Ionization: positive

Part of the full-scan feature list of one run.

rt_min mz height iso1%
16.51 101.070 2.8e2 -
16.73 391.279 1.2e2 32
17.04 536.161 1.4e2 -
17.04 538.159 4.9e1 35
17.06 537.156 5.0e1 -
17.07 338.339 2.5e2 -
17.07 228.194 1.0e2 13
17.58 102.127 6.7e1 8
17.62 102.090 8.9e1 -
17.62 102.128 6.5e1 9
17.70 781.183 2.8e2 -
17.70 783.184 1.7e2 -
17.72 797.157 1.2e2 64
17.74 226.950 8.8e1 -
17.79 242.924 4.9e1 -
17.82 184.984 7.8e2 -
17.82 142.990 2.7e2 -
17.84 111.018 3.2e2 -
17.84 248.864 1.6e2 -
17.84 112.016 1.4e2 -
17.84 421.787 4.7e1 -
17.85 154.968 2.3e2 -
17.85 137.965 2.1e2 -
17.85 108.962 1.2e2 -
17.85 178.992 9.3e1 -
17.85 109.968 8.2e1 -
17.87 140.953 2.7e2 -
17.91 125.964 9.7e1 -
17.92 142.964 1.3e2 -
17.92 263.864 9.1e1 -
17.92 185.986 7.7e1 -
17.94 258.879 2.0e2 -
17.94 246.861 1.9e2 -
17.94 111.970 8.1e1 -
17.94 363.790 6.3e1 -
17.94 149.952 6.2e1 -
17.94 136.460 5.2e1 -
17.96 141.956 8.4e2 -
17.96 113.961 6.7e2 -
17.96 112.957 1.8e2 -
17.96 114.969 1.6e2 -
17.96 128.951 1.6e2 -
17.96 159.967 1.2e2 -
17.96 275.886 9.1e1 -
17.96 260.872 7.8e1 -
17.96 512.811 6.6e1 -
17.96 525.697 5.8e1 -
17.97 158.959 6.5e2 -
17.97 186.957 3.6e2 -
17.97 303.880 2.2e2 -
17.97 408.782 1.7e2 -
17.97 117.935 9.7e1 -
17.97 155.002 9.2e1 -
17.97 494.804 6.2e1 -
17.97 406.780 5.3e1 -
17.97 512.821 4.9e1 -
17.97 642.609 4.6e1 -
17.99 287.888 1.0e2 -
17.99 139.964 6.6e1 -
17.99 156.968 6.6e1 -
17.99 410.780 6.1e1 -
18.01 139.988 9.3e1 -
18.01 445.767 4.9e1 -
18.02 130.967 2.0e2 -
18.02 257.852 7.9e1 -
18.04 447.761 4.8e1 -
18.06 443.767 4.9e1 -
18.08 301.855 9.1e1 -
18.09 300.856 6.7e1 -
18.11 258.871 9.1e1 -
18.18 182.969 5.9e1 -
18.23 159.968 4.8e1 -
18.30 142.966 4.7e1 -
18.43 139.987 6.0e1 -
18.53 145.954 1.2e2 -
18.71 186.967 1.2e2 -
18.86 139.985 5.4e1 -
18.91 186.964 1.1e2 -
19.23 158.962 8.9e1 13
19.33 139.989 5.0e1 -
